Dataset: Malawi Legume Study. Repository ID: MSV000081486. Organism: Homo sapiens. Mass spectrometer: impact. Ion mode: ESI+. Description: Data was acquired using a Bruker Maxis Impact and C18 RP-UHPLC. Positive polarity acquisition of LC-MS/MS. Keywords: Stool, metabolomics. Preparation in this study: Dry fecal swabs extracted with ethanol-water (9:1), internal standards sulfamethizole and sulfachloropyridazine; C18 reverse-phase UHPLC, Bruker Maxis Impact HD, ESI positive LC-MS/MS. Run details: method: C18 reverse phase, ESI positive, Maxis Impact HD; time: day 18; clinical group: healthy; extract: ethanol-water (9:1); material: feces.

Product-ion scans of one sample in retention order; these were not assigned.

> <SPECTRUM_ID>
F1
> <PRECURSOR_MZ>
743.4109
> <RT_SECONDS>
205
MZ & RelativeIntensity \\
89.060 & 22 \\
95.047 & 4 \\
133.086 & 19 \\
137.060 & 3 \\
175.098 & 4 \\
177.114 & 9 \\
221.145 & 4 \\
265.167 & 6 \\
305.158 & 4 \\
375.201 & 3 \\
415.256 & 4 \\
437.235 & 3 \\
481.264 & 5 \\
504.291 & 3 \\
525.294 & 4 \\
591.337 & 3 \\
608.450 & 3 \\
688.385 & 3 \\
710.395 & 3 \\
722.917 & 4 \\
732.413 & 25 \\
732.918 & 17 \\
733.418 & 11 \\
733.930 & 5 \\
740.393 & 20 \\
740.920 & 43 \\
741.432 & 29 \\
743.408 & 100 \\

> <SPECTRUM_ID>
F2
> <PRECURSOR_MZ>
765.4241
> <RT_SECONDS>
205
MZ & RelativeIntensity \\
89.060 & 14 \\
133.087 & 15 \\
177.119 & 5 \\
221.138 & 6 \\
275.002 & 4 \\
283.163 & 5 \\
305.156 & 4 \\
371.229 & 3 \\
391.042 & 4 \\
419.217 & 3 \\
437.240 & 6 \\
488.171 & 3 \\
595.330 & 3 \\
653.363 & 4 \\
658.356 & 5 \\
740.900 & 4 \\
754.428 & 17 \\
754.933 & 11 \\
755.438 & 17 \\
755.909 & 3 \\
757.154 & 4 \\
758.365 & 4 \\
761.407 & 4 \\
762.358 & 4 \\
762.419 & 20 \\
762.942 & 30 \\
763.433 & 23 \\
765.418 & 100 \\

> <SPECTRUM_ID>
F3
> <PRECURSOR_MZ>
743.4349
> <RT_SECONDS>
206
MZ & RelativeIntensity \\
87.043 & 10 \\
89.060 & 59 \\
117.094 & 12 \\
133.086 & 100 \\
168.035 & 11 \\
265.160 & 15 \\
272.167 & 9 \\
283.180 & 12 \\
288.150 & 8 \\
327.200 & 11 \\
331.169 & 10 \\
353.215 & 10 \\
393.208 & 17 \\
404.239 & 10 \\
439.249 & 9 \\
466.013 & 9 \\
481.266 & 12 \\
507.136 & 10 \\
517.192 & 11 \\
683.219 & 9 \\
721.912 & 12 \\
732.418 & 26 \\
732.905 & 19 \\
733.409 & 10 \\
740.400 & 19 \\
740.935 & 57 \\
741.404 & 28 \\
741.921 & 21 \\

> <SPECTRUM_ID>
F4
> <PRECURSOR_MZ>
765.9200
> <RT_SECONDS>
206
MZ & RelativeIntensity \\
89.060 & 17 \\
91.028 & 6 \\
133.087 & 22 \\
166.091 & 5 \\
178.117 & 9 \\
188.078 & 5 \\
221.137 & 5 \\
240.111 & 4 \\
309.203 & 5 \\
438.245 & 5 \\
463.260 & 6 \\
481.263 & 14 \\
525.284 & 12 \\
561.266 & 4 \\
569.318 & 9 \\
613.339 & 5 \\
679.380 & 4 \\
754.431 & 22 \\
754.930 & 22 \\
755.427 & 15 \\
756.689 & 5 \\
762.299 & 4 \\
762.410 & 31 \\
762.933 & 29 \\
763.437 & 33 \\
763.924 & 13 \\
764.407 & 10 \\
765.920 & 100 \\

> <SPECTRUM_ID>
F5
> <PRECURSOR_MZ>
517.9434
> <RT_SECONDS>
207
MZ & RelativeIntensity \\
89.060 & 23 \\
133.086 & 38 \\
137.064 & 8 \\
166.091 & 7 \\
177.114 & 9 \\
180.104 & 5 \\
221.142 & 8 \\
233.071 & 8 \\
240.150 & 5 \\
243.121 & 5 \\
247.095 & 5 \\
261.134 & 10 \\
305.156 & 6 \\
349.182 & 7 \\
390.212 & 8 \\
393.216 & 10 \\
435.225 & 7 \\
437.234 & 9 \\
448.744 & 6 \\
470.249 & 10 \\
478.319 & 6 \\
481.251 & 9 \\
482.261 & 7 \\
503.235 & 6 \\
514.296 & 7 \\
515.935 & 33 \\
516.266 & 29 \\
517.942 & 100 \\

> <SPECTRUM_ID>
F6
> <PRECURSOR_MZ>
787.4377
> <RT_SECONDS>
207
MZ & RelativeIntensity \\
89.058 & 18 \\
131.078 & 5 \\
133.084 & 11 \\
151.014 & 4 \\
167.047 & 4 \\
168.038 & 9 \\
177.115 & 14 \\
273.081 & 5 \\
277.105 & 4 \\
349.182 & 5 \\
407.221 & 4 \\
437.256 & 5 \\
481.264 & 12 \\
493.281 & 4 \\
513.325 & 4 \\
514.172 & 4 \\
525.293 & 5 \\
755.939 & 5 \\
762.406 & 7 \\
776.433 & 13 \\
776.930 & 14 \\
777.440 & 6 \\
783.467 & 5 \\
784.427 & 31 \\
784.950 & 36 \\
785.280 & 4 \\
785.454 & 39 \\
787.431 & 100 \\

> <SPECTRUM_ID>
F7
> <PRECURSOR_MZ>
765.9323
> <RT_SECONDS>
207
MZ & RelativeIntensity \\
89.060 & 94 \\
131.072 & 23 \\
133.086 & 100 \\
151.097 & 19 \\
155.068 & 14 \\
157.083 & 11 \\
177.114 & 43 \\
178.118 & 12 \\
237.775 & 11 \\
269.147 & 11 \\
287.152 & 13 \\
305.156 & 17 \\
426.253 & 11 \\
437.245 & 14 \\
481.254 & 15 \\
525.280 & 11 \\
569.312 & 17 \\
613.329 & 14 \\
721.144 & 13 \\
740.895 & 15 \\
754.434 & 34 \\
754.933 & 70 \\
755.929 & 13 \\
755.963 & 14 \\
762.412 & 35 \\
762.936 & 88 \\
763.436 & 46 \\
763.937 & 30 \\

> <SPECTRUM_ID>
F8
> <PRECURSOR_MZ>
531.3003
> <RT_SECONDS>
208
MZ & RelativeIntensity \\
87.043 & 21 \\
89.059 & 100 \\
133.086 & 71 \\
144.074 & 20 \\
145.018 & 13 \\
166.089 & 27 \\
177.112 & 31 \\
210.113 & 19 \\
239.151 & 13 \\
243.125 & 14 \\
243.889 & 13 \\
251.080 & 12 \\
261.134 & 21 \\
303.143 & 15 \\
349.189 & 21 \\
375.188 & 15 \\
393.214 & 16 \\
408.032 & 16 \\
437.237 & 40 \\
476.529 & 12 \\
481.267 & 40 \\
482.280 & 12 \\
493.338 & 13 \\
496.272 & 18 \\
518.317 & 20 \\
525.287 & 30 \\
525.616 & 15 \\
529.319 & 14 \\

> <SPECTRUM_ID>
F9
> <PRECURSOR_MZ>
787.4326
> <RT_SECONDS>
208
MZ & RelativeIntensity \\
89.061 & 8 \\
133.086 & 20 \\
134.088 & 3 \\
168.033 & 3 \\
174.075 & 3 \\
177.113 & 8 \\
188.989 & 3 \\
208.855 & 3 \\
261.134 & 3 \\
305.160 & 4 \\
375.202 & 3 \\
393.215 & 5 \\
437.239 & 11 \\
481.262 & 3 \\
482.270 & 4 \\
525.283 & 5 \\
569.316 & 4 \\
570.308 & 3 \\
775.455 & 3 \\
776.447 & 16 \\
776.936 & 19 \\
777.449 & 4 \\
778.435 & 3 \\
783.768 & 3 \\
784.426 & 25 \\
784.941 & 35 \\
785.437 & 24 \\
787.432 & 100 \\

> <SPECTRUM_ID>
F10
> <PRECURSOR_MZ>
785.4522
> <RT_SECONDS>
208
MZ & RelativeIntensity \\
89.059 & 63 \\
131.071 & 19 \\
133.086 & 86 \\
168.037 & 14 \\
175.094 & 15 \\
243.131 & 12 \\
287.150 & 16 \\
305.155 & 15 \\
339.806 & 11 \\
349.177 & 21 \\
393.216 & 27 \\
459.137 & 12 \\
473.997 & 12 \\
481.265 & 14 \\
505.264 & 10 \\
525.291 & 23 \\
540.492 & 10 \\
569.313 & 29 \\
714.698 & 11 \\
765.431 & 22 \\
774.464 & 21 \\
774.954 & 11 \\
776.434 & 65 \\
776.923 & 36 \\
777.452 & 22 \\
777.945 & 15 \\
782.970 & 25 \\
785.454 & 100 \\

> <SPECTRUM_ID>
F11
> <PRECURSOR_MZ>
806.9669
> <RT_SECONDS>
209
MZ & RelativeIntensity \\
87.042 & 18 \\
89.059 & 73 \\
133.085 & 39 \\
155.066 & 13 \\
177.114 & 25 \\
195.124 & 14 \\
305.157 & 10 \\
371.201 & 11 \\
390.192 & 10 \\
437.244 & 11 \\
481.268 & 16 \\
525.307 & 15 \\
552.217 & 10 \\
784.413 & 10 \\
787.484 & 10 \\
795.964 & 21 \\
796.470 & 32 \\
796.978 & 18 \\
798.450 & 54 \\
798.966 & 28 \\
799.477 & 12 \\
803.402 & 13 \\
803.598 & 11 \\
804.408 & 25 \\
804.488 & 26 \\
804.953 & 11 \\
804.995 & 13 \\
806.969 & 100 \\

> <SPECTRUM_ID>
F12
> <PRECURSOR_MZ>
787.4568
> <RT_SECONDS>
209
MZ & RelativeIntensity \\
89.059 & 80 \\
90.064 & 12 \\
107.068 & 19 \\
131.075 & 16 \\
133.086 & 100 \\
139.076 & 14 \\
168.040 & 20 \\
177.113 & 70 \\
283.174 & 21 \\
284.156 & 13 \\
371.221 & 20 \\
373.881 & 13 \\
422.231 & 13 \\
438.240 & 15 \\
546.629 & 13 \\
558.321 & 12 \\
624.345 & 12 \\
644.009 & 17 \\
657.401 & 13 \\
723.477 & 12 \\
766.971 & 17 \\
772.341 & 12 \\
776.444 & 17 \\
777.954 & 15 \\
784.429 & 56 \\
784.950 & 57 \\
785.450 & 58 \\
785.955 & 40 \\

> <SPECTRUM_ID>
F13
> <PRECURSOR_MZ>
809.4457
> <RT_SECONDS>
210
MZ & RelativeIntensity \\
87.049 & 5 \\
89.059 & 22 \\
129.051 & 5 \\
155.067 & 4 \\
177.110 & 6 \\
221.141 & 6 \\
287.157 & 6 \\
303.145 & 5 \\
305.159 & 7 \\
349.188 & 9 \\
393.209 & 7 \\
459.285 & 4 \\
481.260 & 13 \\
525.295 & 14 \\
551.309 & 6 \\
569.326 & 5 \\
571.316 & 5 \\
613.341 & 4 \\
656.301 & 4 \\
785.409 & 5 \\
798.445 & 7 \\
798.954 & 16 \\
799.960 & 5 \\
806.437 & 30 \\
806.976 & 31 \\
807.299 & 5 \\
807.472 & 36 \\
809.442 & 100 \\

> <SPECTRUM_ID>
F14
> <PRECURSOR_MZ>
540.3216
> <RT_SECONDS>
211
MZ & RelativeIntensity \\
87.042 & 17 \\
89.060 & 93 \\
91.046 & 6 \\
95.049 & 10 \\
99.044 & 9 \\
113.062 & 11 \\
133.086 & 100 \\
177.114 & 25 \\
195.121 & 11 \\
197.101 & 7 \\
201.114 & 9 \\
239.147 & 6 \\
243.122 & 9 \\
263.142 & 6 \\
265.113 & 6 \\
287.149 & 8 \\
327.201 & 8 \\
328.210 & 9 \\
331.153 & 7 \\
371.230 & 10 \\
415.256 & 9 \\
437.243 & 6 \\
459.281 & 10 \\
461.087 & 6 \\
481.257 & 12 \\
503.308 & 12 \\
525.294 & 9 \\
537.968 & 6 \\

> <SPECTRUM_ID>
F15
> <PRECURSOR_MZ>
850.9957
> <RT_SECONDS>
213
MZ & RelativeIntensity \\
89.061 & 23 \\
101.117 & 18 \\
103.077 & 17 \\
133.066 & 15 \\
133.088 & 57 \\
161.126 & 18 \\
177.113 & 16 \\
207.057 & 16 \\
227.125 & 16 \\
331.202 & 15 \\
393.211 & 21 \\
461.969 & 17 \\
463.250 & 17 \\
481.254 & 16 \\
520.336 & 18 \\
525.290 & 21 \\
532.161 & 18 \\
569.303 & 14 \\
613.326 & 15 \\
614.341 & 19 \\
679.370 & 14 \\
731.773 & 14 \\
839.987 & 23 \\
840.504 & 17 \\
842.315 & 18 \\
842.480 & 58 \\
848.520 & 49 \\
850.999 & 100 \\

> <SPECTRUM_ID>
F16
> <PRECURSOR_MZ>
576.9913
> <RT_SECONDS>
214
MZ & RelativeIntensity \\
89.061 & 65 \\
102.066 & 11 \\
133.087 & 100 \\
134.092 & 11 \\
136.073 & 9 \\
157.091 & 11 \\
177.114 & 50 \\
201.112 & 8 \\
243.125 & 16 \\
257.128 & 10 \\
261.132 & 8 \\
272.223 & 8 \\
287.150 & 9 \\
289.806 & 8 \\
327.207 & 12 \\
357.882 & 13 \\
393.209 & 11 \\
437.230 & 17 \\
452.198 & 8 \\
481.256 & 16 \\
489.187 & 9 \\
525.290 & 23 \\
562.285 & 10 \\
569.311 & 19 \\
574.308 & 8 \\
574.646 & 33 \\
574.971 & 37 \\
575.323 & 23 \\

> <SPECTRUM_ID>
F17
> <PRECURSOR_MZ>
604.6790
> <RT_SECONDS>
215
MZ & RelativeIntensity \\
89.058 & 87 \\
133.087 & 100 \\
144.082 & 18 \\
177.114 & 26 \\
180.108 & 22 \\
221.140 & 18 \\
343.165 & 37 \\
349.181 & 26 \\
359.103 & 19 \\
360.168 & 28 \\
371.239 & 17 \\
392.187 & 23 \\
479.499 & 18 \\
481.266 & 45 \\
482.266 & 29 \\
486.261 & 23 \\
503.298 & 25 \\
505.269 & 17 \\
525.280 & 27 \\
526.260 & 18 \\
567.315 & 20 \\
569.314 & 31 \\
591.325 & 27 \\
597.351 & 21 \\
597.662 & 20 \\
598.996 & 23 \\
599.341 & 17 \\
600.003 & 21 \\

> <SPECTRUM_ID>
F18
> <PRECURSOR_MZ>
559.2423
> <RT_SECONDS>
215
MZ & RelativeIntensity \\
124.076 & 9 \\
133.092 & 3 \\
138.090 & 2 \\
180.103 & 100 \\
181.107 & 16 \\
256.076 & 4 \\
301.159 & 4 \\
303.172 & 98 \\
304.132 & 2 \\
304.172 & 20 \\
305.178 & 3 \\
433.156 & 6 \\

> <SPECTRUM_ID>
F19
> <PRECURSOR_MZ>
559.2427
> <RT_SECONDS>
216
MZ & RelativeIntensity \\
124.076 & 9 \\
133.086 & 2 \\
138.093 & 3 \\
180.043 & 2 \\
180.103 & 100 \\
181.107 & 9 \\
247.117 & 3 \\
256.079 & 7 \\
303.171 & 86 \\
304.176 & 18 \\
305.174 & 4 \\
403.153 & 2 \\
433.160 & 4 \\

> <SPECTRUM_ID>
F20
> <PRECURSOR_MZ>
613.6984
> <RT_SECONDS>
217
MZ & RelativeIntensity \\
87.042 & 8 \\
89.060 & 63 \\
133.088 & 38 \\
163.022 & 7 \\
177.112 & 25 \\
180.100 & 13 \\
209.056 & 9 \\
221.141 & 29 \\
239.152 & 12 \\
313.153 & 12 \\
319.124 & 8 \\
321.161 & 14 \\
325.158 & 8 \\
343.165 & 27 \\
351.174 & 8 \\
365.148 & 100 \\
366.155 & 16 \\
415.251 & 10 \\
438.239 & 8 \\
481.259 & 15 \\
490.228 & 20 \\
491.234 & 13 \\
503.305 & 9 \\
569.309 & 17 \\
591.317 & 15 \\
599.856 & 9 \\
611.328 & 14 \\
611.676 & 9 \\

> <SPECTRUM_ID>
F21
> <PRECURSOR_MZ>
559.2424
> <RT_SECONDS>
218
MZ & RelativeIntensity \\
124.076 & 9 \\
138.092 & 2 \\
180.103 & 100 \\
181.106 & 12 \\
303.171 & 86 \\
304.176 & 21 \\

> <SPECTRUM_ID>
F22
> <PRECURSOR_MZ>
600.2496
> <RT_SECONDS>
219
MZ & RelativeIntensity \\
89.061 & 3 \\
124.078 & 14 \\
125.076 & 3 \\
133.089 & 4 \\
136.109 & 3 \\
155.983 & 2 \\
177.117 & 5 \\
180.103 & 70 \\
181.106 & 11 \\
265.165 & 3 \\
279.168 & 3 \\
285.058 & 3 \\
299.026 & 3 \\
299.144 & 2 \\
303.171 & 100 \\
304.172 & 29 \\
375.229 & 3 \\
409.221 & 3 \\
472.282 & 3 \\
495.220 & 2 \\
503.228 & 5 \\
503.808 & 3 \\
504.273 & 3 \\
506.275 & 3 \\
583.193 & 3 \\
596.194 & 3 \\
597.302 & 4 \\
597.356 & 5 \\

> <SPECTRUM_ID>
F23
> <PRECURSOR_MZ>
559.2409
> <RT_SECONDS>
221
MZ & RelativeIntensity \\
124.075 & 7 \\
180.103 & 74 \\
181.104 & 11 \\
256.077 & 3 \\
303.171 & 100 \\
304.175 & 18 \\
305.185 & 3 \\

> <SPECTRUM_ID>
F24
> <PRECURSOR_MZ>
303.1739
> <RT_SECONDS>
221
MZ & RelativeIntensity \\
88.044 & 4 \\
115.075 & 6 \\
120.989 & 5 \\
122.056 & 6 \\
124.077 & 26 \\
133.063 & 6 \\
136.114 & 4 \\
148.119 & 5 \\
155.000 & 5 \\
162.880 & 6 \\
164.070 & 6 \\
172.018 & 5 \\
173.136 & 6 \\
179.093 & 6 \\
180.102 & 100 \\
181.062 & 6 \\
181.105 & 5 \\
196.889 & 9 \\
197.944 & 5 \\
203.140 & 6 \\
214.941 & 4 \\
218.006 & 4 \\
219.065 & 7 \\
258.194 & 6 \\
261.034 & 8 \\
276.026 & 7 \\
282.075 & 7 \\
286.980 & 7 \\

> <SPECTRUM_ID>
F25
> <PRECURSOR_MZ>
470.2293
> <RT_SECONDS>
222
MZ & RelativeIntensity \\
131.062 & 4 \\
140.070 & 4 \\
164.072 & 10 \\
179.097 & 6 \\
180.053 & 8 \\
225.142 & 3 \\
255.092 & 3 \\
273.115 & 4 \\
273.178 & 4 \\
282.108 & 4 \\
285.159 & 4 \\
287.091 & 7 \\
317.153 & 6 \\
324.139 & 5 \\
329.087 & 4 \\
344.180 & 4 \\
345.143 & 45 \\
346.152 & 8 \\
347.034 & 7 \\
347.050 & 8 \\
347.106 & 100 \\
348.113 & 17 \\
349.116 & 9 \\
397.169 & 4 \\
399.304 & 4 \\
426.283 & 3 \\
431.330 & 3 \\
468.257 & 7 \\

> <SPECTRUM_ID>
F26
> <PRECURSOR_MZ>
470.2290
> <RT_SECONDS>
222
MZ & RelativeIntensity \\
136.077 & 4 \\
137.082 & 3 \\
140.067 & 3 \\
152.054 & 2 \\
166.089 & 3 \\
178.071 & 2 \\
184.045 & 3 \\
184.114 & 4 \\
239.160 & 3 \\
285.162 & 3 \\
289.153 & 3 \\
301.104 & 3 \\
312.949 & 3 \\
317.146 & 3 \\
328.673 & 2 \\
344.170 & 4 \\
345.146 & 39 \\
346.150 & 6 \\
347.032 & 3 \\
347.108 & 100 \\
348.113 & 12 \\
349.107 & 4 \\
397.304 & 2 \\
418.138 & 2 \\
424.160 & 3 \\
434.714 & 2 \\
468.247 & 4 \\
470.226 & 12 \\

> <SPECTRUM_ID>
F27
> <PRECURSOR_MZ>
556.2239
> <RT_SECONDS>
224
MZ & RelativeIntensity \\
124.077 & 12 \\
127.041 & 6 \\
147.100 & 6 \\
156.014 & 15 \\
157.016 & 7 \\
179.096 & 8 \\
180.103 & 82 \\
198.127 & 6 \\
232.114 & 6 \\
256.111 & 6 \\
258.121 & 7 \\
259.110 & 19 \\
263.141 & 6 \\
303.173 & 100 \\
304.175 & 13 \\
305.193 & 7 \\
306.130 & 6 \\
359.415 & 6 \\
384.218 & 10 \\
389.136 & 8 \\
402.846 & 6 \\
427.652 & 6 \\
430.165 & 7 \\
431.145 & 40 \\
432.157 & 6 \\
541.525 & 7 \\
554.264 & 7 \\
556.221 & 58 \\

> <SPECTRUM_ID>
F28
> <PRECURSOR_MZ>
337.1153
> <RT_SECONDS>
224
MZ & RelativeIntensity \\
123.070 & 7 \\
124.079 & 13 \\
125.085 & 59 \\
126.090 & 14 \\
129.040 & 8 \\
152.067 & 6 \\
158.079 & 6 \\
163.116 & 7 \\
180.101 & 7 \\
183.003 & 6 \\
189.015 & 7 \\
193.066 & 6 \\
194.045 & 5 \\
214.107 & 7 \\
253.109 & 6 \\
257.136 & 6 \\
276.143 & 7 \\
302.149 & 7 \\
305.188 & 6 \\
315.130 & 12 \\
319.070 & 7 \\
324.082 & 7 \\
324.144 & 100 \\
325.152 & 17 \\
326.141 & 6 \\
327.104 & 9 \\
327.149 & 6 \\
328.119 & 8 \\

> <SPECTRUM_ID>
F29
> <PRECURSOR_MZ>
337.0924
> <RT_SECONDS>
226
MZ & RelativeIntensity \\
110.057 & 10 \\
124.075 & 14 \\
125.084 & 31 \\
126.092 & 25 \\
130.996 & 7 \\
164.077 & 11 \\
164.173 & 9 \\
166.052 & 9 \\
201.033 & 9 \\
209.082 & 11 \\
213.975 & 17 \\
249.160 & 8 \\
275.105 & 9 \\
299.047 & 10 \\
300.957 & 9 \\
301.127 & 7 \\
304.106 & 7 \\
306.165 & 9 \\
315.142 & 27 \\
316.132 & 12 \\
317.390 & 9 \\
319.225 & 8 \\
321.088 & 9 \\
324.145 & 100 \\
325.142 & 17 \\
326.156 & 11 \\
331.043 & 8 \\
335.282 & 11 \\

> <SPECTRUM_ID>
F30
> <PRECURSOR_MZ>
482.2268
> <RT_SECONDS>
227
MZ & RelativeIntensity \\
97.028 & 7 \\
129.106 & 9 \\
135.069 & 13 \\
152.086 & 7 \\
159.121 & 6 \\
166.090 & 10 \\
180.102 & 11 \\
199.984 & 9 \\
206.103 & 6 \\
269.130 & 6 \\
298.129 & 6 \\
299.142 & 21 \\
313.155 & 8 \\
314.164 & 7 \\
330.173 & 8 \\
331.167 & 20 \\
337.107 & 8 \\
344.182 & 7 \\
358.150 & 21 \\
359.160 & 100 \\
360.130 & 8 \\
360.169 & 23 \\
439.155 & 6 \\
454.233 & 7 \\
462.275 & 8 \\
464.279 & 15 \\
471.738 & 7 \\
482.231 & 49 \\

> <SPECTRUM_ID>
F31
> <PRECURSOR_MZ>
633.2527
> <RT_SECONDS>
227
MZ & RelativeIntensity \\
211.973 & 7 \\
217.023 & 8 \\
223.116 & 8 \\
239.073 & 7 \\
270.117 & 7 \\
285.134 & 8 \\
329.153 & 19 \\
330.150 & 15 \\
333.972 & 7 \\
345.145 & 100 \\
346.139 & 10 \\
347.127 & 12 \\
359.164 & 13 \\
381.148 & 9 \\
387.196 & 34 \\
400.136 & 8 \\
461.321 & 7 \\
465.228 & 10 \\
481.805 & 10 \\
511.259 & 8 \\
573.275 & 9 \\
589.301 & 20 \\
590.307 & 10 \\
625.719 & 7 \\
625.934 & 9 \\
630.278 & 8 \\
631.306 & 16 \\
633.251 & 24 \\

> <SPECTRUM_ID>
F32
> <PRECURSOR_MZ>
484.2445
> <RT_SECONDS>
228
MZ & RelativeIntensity \\
106.137 & 4 \\
124.077 & 6 \\
166.089 & 5 \\
177.121 & 5 \\
180.103 & 9 \\
181.097 & 8 \\
182.119 & 4 \\
197.110 & 8 \\
198.113 & 5 \\
237.110 & 6 \\
253.134 & 5 \\
256.128 & 8 \\
269.130 & 6 \\
271.147 & 22 \\
299.004 & 5 \\
299.141 & 15 \\
300.141 & 7 \\
303.093 & 7 \\
330.161 & 9 \\
332.170 & 11 \\
350.066 & 6 \\
358.150 & 23 \\
359.161 & 100 \\
360.164 & 16 \\
361.160 & 6 \\
454.231 & 6 \\
482.232 & 32 \\
484.239 & 15 \\

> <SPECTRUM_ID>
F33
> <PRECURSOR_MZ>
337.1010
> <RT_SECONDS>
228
MZ & RelativeIntensity \\
83.052 & 20 \\
124.074 & 17 \\
126.092 & 16 \\
136.937 & 15 \\
160.002 & 15 \\
166.088 & 12 \\
196.104 & 13 \\
209.073 & 14 \\
235.093 & 11 \\
235.108 & 17 \\
237.033 & 13 \\
240.112 & 12 \\
256.923 & 19 \\
267.042 & 12 \\
268.771 & 21 \\
271.094 & 14 \\
292.886 & 15 \\
306.159 & 14 \\
306.202 & 18 \\
309.908 & 12 \\
315.136 & 36 \\
317.378 & 17 \\
319.115 & 14 \\
324.052 & 15 \\
324.141 & 100 \\
325.148 & 19 \\
326.143 & 18 \\
327.097 & 25 \\

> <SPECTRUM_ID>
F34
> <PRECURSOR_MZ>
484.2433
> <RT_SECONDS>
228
MZ & RelativeIntensity \\
136.075 & 6 \\
138.058 & 6 \\
180.104 & 8 \\
181.101 & 7 \\
197.107 & 8 \\
201.178 & 5 \\
205.129 & 7 \\
206.083 & 5 \\
258.140 & 9 \\
271.143 & 32 \\
272.151 & 8 \\
286.135 & 6 \\
299.145 & 11 \\
300.146 & 5 \\
303.171 & 8 \\
313.154 & 7 \\
330.157 & 28 \\
331.163 & 24 \\
332.169 & 6 \\
337.112 & 10 \\
341.153 & 6 \\
358.154 & 22 \\
359.161 & 100 \\
360.168 & 18 \\
361.168 & 5 \\
439.013 & 5 \\
482.236 & 46 \\
484.243 & 25 \\

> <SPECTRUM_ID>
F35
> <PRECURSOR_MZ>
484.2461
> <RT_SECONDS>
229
MZ & RelativeIntensity \\
124.074 & 4 \\
152.072 & 7 \\
164.069 & 5 \\
178.088 & 4 \\
180.100 & 7 \\
189.080 & 4 \\
194.089 & 5 \\
197.107 & 4 \\
210.117 & 6 \\
211.125 & 6 \\
213.150 & 4 \\
226.111 & 4 \\
256.121 & 4 \\
269.120 & 4 \\
271.148 & 15 \\
272.153 & 7 \\
281.126 & 4 \\
299.140 & 7 \\
303.165 & 4 \\
330.155 & 4 \\
331.166 & 13 \\
337.117 & 6 \\
341.146 & 4 \\
358.152 & 18 \\
359.161 & 100 \\
360.167 & 22 \\
482.229 & 28 \\
484.241 & 22 \\

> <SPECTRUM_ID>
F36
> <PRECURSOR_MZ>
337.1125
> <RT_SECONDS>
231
MZ & RelativeIntensity \\
84.080 & 12 \\
109.081 & 12 \\
124.070 & 25 \\
125.083 & 25 \\
148.082 & 12 \\
159.088 & 12 \\
182.100 & 18 \\
196.933 & 18 \\
207.052 & 13 \\
215.019 & 18 \\
229.050 & 13 \\
229.140 & 12 \\
237.139 & 12 \\
249.073 & 15 \\
258.072 & 14 \\
260.098 & 17 \\
264.131 & 14 \\
286.979 & 19 \\
296.152 & 13 \\
297.154 & 12 \\
302.158 & 14 \\
315.137 & 46 \\
324.146 & 100 \\
326.087 & 17 \\
326.657 & 32 \\
335.135 & 13 \\
335.177 & 16 \\
335.233 & 16 \\

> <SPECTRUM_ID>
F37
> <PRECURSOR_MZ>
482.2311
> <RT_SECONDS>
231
MZ & RelativeIntensity \\
100.077 & 10 \\
126.020 & 10 \\
126.093 & 8 \\
226.109 & 9 \\
244.049 & 10 \\
269.129 & 21 \\
270.137 & 24 \\
271.146 & 16 \\
296.161 & 11 \\
299.141 & 42 \\
303.170 & 12 \\
315.138 & 11 \\
316.958 & 9 \\
330.157 & 26 \\
331.162 & 14 \\
358.090 & 10 \\
358.158 & 39 \\
359.163 & 100 \\
360.164 & 41 \\
369.114 & 9 \\
408.655 & 10 \\
425.091 & 10 \\
427.947 & 10 \\
443.024 & 10 \\
466.237 & 11 \\
467.171 & 15 \\
480.324 & 10 \\
482.229 & 79 \\

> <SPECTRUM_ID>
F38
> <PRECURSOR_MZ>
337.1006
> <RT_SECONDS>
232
MZ & RelativeIntensity \\
124.076 & 20 \\
125.085 & 100 \\
126.088 & 23 \\
130.044 & 16 \\
135.090 & 20 \\
137.045 & 18 \\
194.135 & 26 \\
221.053 & 20 \\
227.948 & 17 \\
228.122 & 16 \\
249.101 & 18 \\
256.110 & 27 \\
258.985 & 18 \\
262.111 & 24 \\
280.123 & 16 \\
285.039 & 20 \\
286.151 & 21 \\
286.979 & 24 \\
289.084 & 24 \\
309.119 & 17 \\
310.101 & 20 \\
315.130 & 36 \\
321.045 & 17 \\
324.153 & 86 \\
325.117 & 19 \\
325.145 & 22 \\
326.155 & 21 \\
327.673 & 18 \\

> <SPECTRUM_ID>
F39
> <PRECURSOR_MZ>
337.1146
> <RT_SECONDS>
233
MZ & RelativeIntensity \\
101.022 & 13 \\
111.061 & 14 \\
121.091 & 12 \\
124.078 & 47 \\
125.083 & 40 \\
126.089 & 18 \\
129.097 & 10 \\
164.088 & 15 \\
173.097 & 11 \\
201.070 & 12 \\
216.932 & 11 \\
218.055 & 17 \\
219.025 & 14 \\
230.112 & 10 \\
230.262 & 11 \\
254.105 & 13 \\
260.079 & 11 \\
263.093 & 11 \\
266.976 & 20 \\
270.997 & 15 \\
284.110 & 12 \\
293.161 & 10 \\
304.969 & 10 \\
322.035 & 20 \\
323.131 & 13 \\
324.143 & 100 \\
327.144 & 11 \\
328.909 & 10 \\

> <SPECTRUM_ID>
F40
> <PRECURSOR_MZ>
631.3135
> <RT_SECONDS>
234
MZ & RelativeIntensity \\
128.950 & 10 \\
180.103 & 14 \\
194.952 & 10 \\
202.085 & 28 \\
204.060 & 17 \\
205.072 & 9 \\
269.127 & 10 \\
304.179 & 9 \\
307.161 & 10 \\
315.154 & 9 \\
325.157 & 24 \\
329.150 & 100 \\
337.951 & 13 \\
345.155 & 22 \\
346.198 & 10 \\
357.146 & 12 \\
387.191 & 21 \\
434.424 & 11 \\
436.136 & 9 \\
445.117 & 9 \\
465.223 & 11 \\
527.207 & 10 \\
543.611 & 10 \\
586.240 & 10 \\
589.294 & 13 \\
628.304 & 10 \\
629.270 & 24 \\
631.304 & 100 \\

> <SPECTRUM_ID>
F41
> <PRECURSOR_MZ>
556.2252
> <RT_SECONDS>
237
MZ & RelativeIntensity \\
101.069 & 5 \\
142.940 & 8 \\
157.088 & 5 \\
160.121 & 5 \\
162.120 & 6 \\
195.128 & 4 \\
199.125 & 5 \\
210.106 & 6 \\
214.148 & 13 \\
227.157 & 5 \\
242.115 & 4 \\
255.140 & 5 \\
256.078 & 7 \\
273.160 & 15 \\
292.020 & 5 \\
301.095 & 12 \\
301.155 & 100 \\
302.156 & 28 \\
349.927 & 4 \\
399.112 & 5 \\
495.226 & 4 \\
505.275 & 5 \\
506.136 & 5 \\
507.089 & 5 \\
507.550 & 7 \\
511.778 & 7 \\
520.186 & 7 \\
527.094 & 5 \\

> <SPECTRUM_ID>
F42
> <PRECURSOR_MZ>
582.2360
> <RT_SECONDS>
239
MZ & RelativeIntensity \\
180.095 & 8 \\
199.113 & 10 \\
200.113 & 10 \\
207.098 & 9 \\
208.960 & 8 \\
228.110 & 37 \\
258.130 & 13 \\
286.137 & 10 \\
287.119 & 8 \\
302.152 & 16 \\
331.155 & 8 \\
337.106 & 10 \\
355.263 & 8 \\
381.114 & 9 \\
381.237 & 13 \\
402.122 & 11 \\
415.151 & 12 \\
426.208 & 10 \\
427.191 & 17 \\
457.161 & 100 \\
458.161 & 33 \\
465.247 & 8 \\
469.351 & 8 \\
477.048 & 8 \\
479.274 & 11 \\
500.577 & 10 \\
566.331 & 10 \\
579.784 & 9 \\

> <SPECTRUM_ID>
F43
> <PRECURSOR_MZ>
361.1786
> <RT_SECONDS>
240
MZ & RelativeIntensity \\
133.073 & 9 \\
149.062 & 9 \\
163.060 & 15 \\
166.088 & 9 \\
169.092 & 9 \\
170.086 & 10 \\
178.098 & 10 \\
185.112 & 14 \\
196.086 & 10 \\
198.048 & 9 \\
222.082 & 17 \\
225.105 & 11 \\
227.113 & 11 \\
228.093 & 11 \\
240.092 & 22 \\
241.097 & 42 \\
243.076 & 9 \\
253.096 & 17 \\
255.114 & 100 \\
283.107 & 94 \\
284.117 & 41 \\
289.113 & 13 \\
328.934 & 11 \\
329.150 & 78 \\
330.152 & 19 \\
336.983 & 9 \\
339.122 & 11 \\
343.193 & 10 \\

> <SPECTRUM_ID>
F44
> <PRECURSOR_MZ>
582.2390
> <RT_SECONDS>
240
MZ & RelativeIntensity \\
96.087 & 7 \\
147.119 & 8 \\
164.919 & 9 \\
200.135 & 12 \\
227.130 & 14 \\
228.118 & 27 \\
229.121 & 9 \\
258.122 & 11 \\
259.087 & 8 \\
260.106 & 8 \\
271.061 & 8 \\
286.121 & 31 \\
300.134 & 9 \\
301.149 & 13 \\
302.150 & 17 \\
304.083 & 8 \\
313.148 & 9 \\
353.118 & 10 \\
369.070 & 9 \\
393.210 & 8 \\
406.087 & 9 \\
415.145 & 15 \\
425.226 & 10 \\
457.155 & 100 \\
458.164 & 28 \\
459.158 & 8 \\
474.114 & 13 \\
487.176 & 14 \\

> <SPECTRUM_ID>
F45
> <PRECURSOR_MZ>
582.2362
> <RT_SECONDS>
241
MZ & RelativeIntensity \\
158.077 & 5 \\
214.135 & 5 \\
216.108 & 5 \\
228.112 & 33 \\
230.929 & 5 \\
240.112 & 7 \\
242.130 & 6 \\
258.122 & 9 \\
260.144 & 7 \\
286.093 & 5 \\
286.133 & 7 \\
292.135 & 6 \\
300.136 & 5 \\
301.145 & 24 \\
302.150 & 13 \\
349.997 & 8 \\
371.132 & 6 \\
394.156 & 5 \\
408.168 & 5 \\
454.191 & 5 \\
457.082 & 6 \\
457.155 & 100 \\
458.161 & 33 \\
459.154 & 6 \\
460.186 & 6 \\
471.548 & 5 \\
533.274 & 5 \\
580.380 & 8 \\

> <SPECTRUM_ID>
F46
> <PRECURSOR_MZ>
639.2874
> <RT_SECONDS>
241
MZ & RelativeIntensity \\
124.077 & 31 \\
180.104 & 46 \\
225.158 & 22 \\
269.136 & 14 \\
273.125 & 26 \\
273.163 & 22 \\
276.138 & 21 \\
282.121 & 15 \\
299.133 & 16 \\
301.164 & 20 \\
302.158 & 29 \\
308.112 & 54 \\
309.115 & 24 \\
315.117 & 18 \\
328.129 & 18 \\
331.111 & 18 \\
337.112 & 20 \\
373.129 & 22 \\
374.135 & 22 \\
375.150 & 14 \\
393.175 & 19 \\
431.171 & 16 \\
433.191 & 16 \\
514.228 & 21 \\
516.238 & 21 \\
517.253 & 17 \\
551.299 & 14 \\
639.283 & 100 \\

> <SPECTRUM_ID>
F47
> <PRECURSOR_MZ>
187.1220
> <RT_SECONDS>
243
MZ & RelativeIntensity \\
74.931 & 7 \\
85.066 & 4 \\
115.998 & 4 \\
119.947 & 4 \\
120.984 & 6 \\
134.012 & 5 \\
141.124 & 5 \\
146.043 & 7 \\
159.016 & 8 \\
163.004 & 9 \\
163.123 & 14 \\
164.121 & 6 \\
177.019 & 4 \\
187.121 & 100 \\

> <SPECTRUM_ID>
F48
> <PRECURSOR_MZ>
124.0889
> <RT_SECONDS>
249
MZ & RelativeIntensity \\
83.062 & 5 \\
100.940 & 6 \\
108.045 & 4 \\
124.088 & 100 \\

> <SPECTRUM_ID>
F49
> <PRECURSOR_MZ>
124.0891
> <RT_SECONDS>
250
MZ & RelativeIntensity \\
95.082 & 7 \\
107.952 & 6 \\
124.087 & 100 \\

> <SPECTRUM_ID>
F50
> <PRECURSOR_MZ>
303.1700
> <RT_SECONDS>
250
MZ & RelativeIntensity \\
75.890 & 5 \\
96.133 & 5 \\
124.077 & 4 \\
125.076 & 4 \\
161.017 & 4 \\
166.085 & 10 \\
169.042 & 4 \\
172.100 & 4 \\
180.104 & 17 \\
183.063 & 4 \\
186.046 & 4 \\
193.087 & 5 \\
198.128 & 4 \\
214.116 & 4 \\
215.156 & 4 \\
216.160 & 4 \\
227.117 & 8 \\
230.928 & 4 \\
243.155 & 33 \\
244.158 & 8 \\
267.151 & 4 \\
269.087 & 4 \\
282.104 & 4 \\
282.149 & 4 \\
285.059 & 4 \\
285.165 & 5 \\
295.893 & 5 \\
303.173 & 100 \\

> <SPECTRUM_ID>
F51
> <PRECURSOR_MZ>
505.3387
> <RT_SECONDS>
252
MZ & RelativeIntensity \\
138.046 & 4 \\
140.069 & 4 \\
156.012 & 18 \\
173.138 & 3 \\
213.966 & 3 \\
222.064 & 5 \\
227.021 & 4 \\
252.080 & 3 \\
267.156 & 4 \\
307.046 & 3 \\
319.913 & 4 \\
342.070 & 4 \\
367.109 & 4 \\
389.123 & 5 \\
390.223 & 3 \\
403.177 & 3 \\
415.138 & 3 \\
428.038 & 3 \\
435.121 & 3 \\
440.041 & 3 \\
441.872 & 4 \\
460.881 & 3 \\
466.971 & 3 \\
476.848 & 4 \\
486.362 & 3 \\
488.329 & 5 \\
500.230 & 4 \\
505.337 & 100 \\
